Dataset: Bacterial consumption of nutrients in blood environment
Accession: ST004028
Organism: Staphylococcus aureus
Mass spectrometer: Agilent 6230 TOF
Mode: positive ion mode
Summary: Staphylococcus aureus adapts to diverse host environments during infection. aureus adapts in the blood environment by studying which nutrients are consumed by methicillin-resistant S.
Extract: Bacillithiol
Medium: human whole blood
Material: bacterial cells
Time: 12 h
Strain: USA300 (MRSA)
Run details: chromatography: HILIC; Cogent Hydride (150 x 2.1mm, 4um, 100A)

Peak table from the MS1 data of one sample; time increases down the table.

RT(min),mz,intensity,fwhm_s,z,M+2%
5.74,663.905,1.2e4,17,-,-
5.74,1003.835,9.1e3,17,-,-
5.76,255.982,2.0e4,15,-,-
5.76,197.119,1.8e4,68,-,-
5.76,459.945,1.5e4,16,-,-
5.76,527.932,1.4e4,17,-,-
5.76,391.958,1.3e4,16,-,-
5.76,731.892,1.2e4,17,-,-
5.76,799.878,1.2e4,17,-,-
5.76,867.864,1.1e4,16,-,-
5.76,935.849,9.5e3,17,-,-
5.76,1071.820,8.0e3,19,-,-
5.77,595.918,1.3e4,18,-,-
5.81,164.089,2.3e4,64,-,-
5.82,545.358,9.1e3,7,-,-
5.86,1178.772,1.7e4,52,1,-
5.86,355.285,1.5e4,64,1,-
5.86,413.323,8.4e3,18,-,-
5.87,108.042,1.4e4,68,-,-
5.87,385.296,1.1e4,96,-,-
5.89,399.311,3.0e4,69,-,-
5.91,207.064,3.6e4,64,-,-
5.91,906.825,3.1e4,54,-,-
5.91,974.812,2.8e4,53,-,-
5.91,537.398,2.5e4,58,-,-
5.91,608.880,1.0e4,58,-,-
5.91,125.060,9.4e3,65,-,-
5.91,457.353,8.9e3,68,-,-
5.92,60.064,3.1e4,11,-,-
5.92,1042.798,2.4e4,54,-,-
5.92,559.521,1.8e4,59,-,-
5.94,702.866,4.7e4,57,-,-
5.94,838.839,4.2e4,56,-,-
5.97,60.069,3.5e4,5,-,-
5.97,194.112,9.0e3,5,-,-
5.99,722.287,1.2e4,15,1,-
5.99,540.893,8.9e3,59,-,-
6.02,133.007,1.3e4,61,-,-
6.04,682.330,8.4e3,14,-,-
6.07,614.343,2.2e4,13,1,-
6.09,566.328,1.1e4,13,1,-
6.09,141.088,9.4e3,81,-,-
6.09,413.322,8.3e3,19,-,-
6.11,473.960,1.0e4,22,-,-
6.11,405.973,9.7e3,20,-,-
6.12,129.066,3.5e4,15,-,-
6.12,134.020,2.0e4,23,-,-
6.14,612.328,1.6e4,12,1,-
6.14,131.083,1.4e4,24,-,-
6.14,337.985,1.0e4,22,-,-
6.14,541.947,8.3e3,22,-,-
6.16,544.341,4.5e4,13,-,-
6.16,152.070,2.4e4,89,-,-
6.16,269.998,2.1e4,20,-,-
6.16,444.341,8.5e3,73,-,-
6.17,217.009,3.5e4,63,-,-
6.17,191.051,1.4e4,94,-,-
6.17,545.354,1.3e4,7,-,-
6.17,217.061,9.4e3,6,-,-
6.19,538.400,1.1e4,56,-,-
6.21,111.043,1.1e4,75,-,-
6.22,62.060,3.2e4,24,-,-
6.22,575.418,1.0e4,77,-,-
6.22,148.098,8.2e3,24,-,-
6.24,124.072,1.9e4,92,-,-
6.24,560.524,8.2e3,58,-,-
6.26,610.313,1.7e4,12,1,-
6.26,473.345,8.6e3,100,1,-
6.26,651.951,8.5e3,19,-,-
6.27,542.325,5.2e4,12,1,-
6.27,312.020,2.4e4,18,-,-
6.27,263.155,1.5e4,11,-,-
6.27,429.322,1.2e4,67,-,-
6.29,176.042,4.1e4,19,-,-
6.29,222.050,2.9e4,18,-,-
6.29,290.038,2.0e4,18,-,-
6.29,296.013,1.8e4,12,-,-
6.29,307.117,9.9e3,10,-,-
6.29,515.981,9.8e3,19,-,-
6.29,363.999,9.6e3,13,-,-
6.29,431.985,8.5e3,13,-,-
6.29,207.145,7.8e3,15,-,-
6.31,60.065,3.0e4,21,-,-
6.31,212.104,2.8e4,18,-,-
6.31,160.036,2.6e4,13,-,-
6.31,244.032,2.0e4,17,-,-
6.31,285.132,1.8e4,16,-,-
6.31,722.286,1.4e4,12,-,-
6.31,157.099,1.3e4,18,-,-
6.31,201.065,1.2e4,13,-,-
6.31,447.994,1.1e4,17,-,-
6.31,228.023,1.1e4,11,-,-
6.31,217.064,1.0e4,13,-,-
6.31,267.137,1.0e4,34,-,-
6.31,583.966,8.8e3,15,-,-
6.32,654.300,3.2e4,11,-,-
6.32,380.007,1.6e4,15,-,-
6.32,671.375,1.1e4,10,1,-
6.32,655.312,9.9e3,10,-,-
6.32,70.065,9.9e3,17,-,-
6.32,357.181,9.4e3,14,-,-
6.32,649.404,8.7e3,9,-,-
6.34,496.344,3.4e4,12,1,-
6.34,655.317,8.8e3,12,-,-
6.34,379.164,8.1e3,15,-,-
6.36,210.114,9.5e3,19,-,-
6.39,854.813,9.2e3,9,-,-
6.41,582.867,1.4e4,12,-,-
6.41,650.853,1.2e4,12,-,-
6.41,718.840,1.1e4,11,-,-
6.41,602.287,1.1e4,10,1,-
6.41,786.827,9.0e3,9,-,-
6.42,378.906,3.0e4,36,-,-
6.42,446.893,2.4e4,32,-,-
6.42,514.880,1.9e4,17,-,-
6.44,206.132,1.5e4,37,-,-
6.44,192.021,1.2e4,14,-,-
6.44,666.827,9.7e3,34,-,-
6.46,152.024,1.3e4,26,-,-
6.46,598.841,1.2e4,35,-,-
6.46,734.814,9.1e3,33,-,-
6.47,310.918,3.8e4,41,-,-
6.47,243.088,9.7e3,19,-,-
6.47,504.341,8.5e3,254,-,-
6.49,310.072,1.0e4,21,-,-
6.51,83.060,3.4e4,59,-,-
6.51,147.076,1.4e4,75,-,-
6.52,530.854,1.5e4,39,-,-
6.52,88.111,1.3e4,76,-,-
6.56,429.309,9.9e3,120,-,-
6.59,750.787,8.1e3,35,-,-
6.61,143.156,9.8e3,29,-,-
6.61,682.801,8.2e3,38,-,-
6.62,269.106,8.6e3,22,-,-
6.69,76.040,3.8e4,26,-,-
6.71,252.084,1.9e4,16,-,-
6.71,355.286,8.0e3,13,-,-
6.72,230.101,9.8e3,16,-,-
6.74,134.081,8.7e3,46,-,-
6.76,60.074,5.0e4,36,-,-
6.76,215.969,1.4e4,99,-,-
6.77,837.467,9.0e3,17,1,-
6.79,769.483,3.1e4,17,1,-
6.82,173.075,2.1e4,16,-,-
6.84,462.867,1.9e4,43,-,-
6.84,147.076,8.1e3,14,-,-
6.86,576.499,9.4e3,104,1,-
6.87,635.417,9.9e3,246,-,-
6.89,90.091,2.3e4,100,-,-
6.89,766.761,8.4e3,43,-,-
6.91,326.893,3.5e4,95,-,-
6.91,394.880,2.6e4,90,-,-
6.91,575.496,2.2e4,101,-,-
6.91,72.082,1.3e4,30,-,-
6.91,167.097,8.8e3,18,-,-
6.92,62.061,3.0e4,21,-,-
6.92,214.089,1.4e4,24,-,-
6.92,226.101,1.4e4,5,-,-
6.92,614.815,1.1e4,42,-,-
6.94,546.828,1.4e4,88,-,-
6.94,197.123,8.9e3,11,-,-
6.97,156.051,1.2e4,62,-,-
6.97,630.788,1.1e4,90,-,-
6.99,478.841,1.9e4,93,-,-
6.99,277.112,9.8e3,47,-,-
6.99,415.050,9.5e3,17,-,-
6.99,471.114,9.4e3,18,-,-
6.99,698.775,8.0e3,85,-,-
7.04,184.098,2.0e4,40,-,-
7.04,226.096,1.4e4,12,-,-
7.07,269.105,9.4e3,21,-,-
7.09,176.013,1.9e4,13,-,-
7.09,157.100,1.7e4,14,-,-
7.09,149.979,1.1e4,104,-,-
7.09,191.986,9.4e3,13,-,-
7.11,410.855,2.3e4,89,-,-
7.11,70.067,1.4e4,16,-,-
7.12,785.457,2.8e4,14,1,25
7.12,260.904,1.2e4,96,-,-
7.12,801.433,1.0e4,12,1,-
7.14,853.441,8.6e3,14,1,-
7.17,129.068,3.7e4,20,-,-
7.17,342.868,3.3e4,79,-,-
7.24,252.085,1.9e4,11,-,-
7.24,230.102,1.5e4,10,-,-
7.26,290.039,7.9e3,11,-,-
7.29,230.145,8.6e3,6,-,-
7.32,198.093,1.0e4,31,-,-
7.34,271.187,4.5e4,35,-,-
7.34,186.228,2.0e4,27,-,-
7.36,494.815,1.8e4,71,-,-
7.36,202.183,1.6e4,100,-,-
7.37,172.140,2.4e4,27,-,-
7.37,171.192,1.5e4,27,-,-
7.37,233.087,1.1e4,11,-,-
7.39,226.092,2.7e4,20,-,-
7.39,272.190,1.0e4,36,-,-
7.39,230.153,8.8e3,7,-,-
7.42,294.215,1.9e4,27,-,-
7.47,147.125,4.9e4,27,-,-
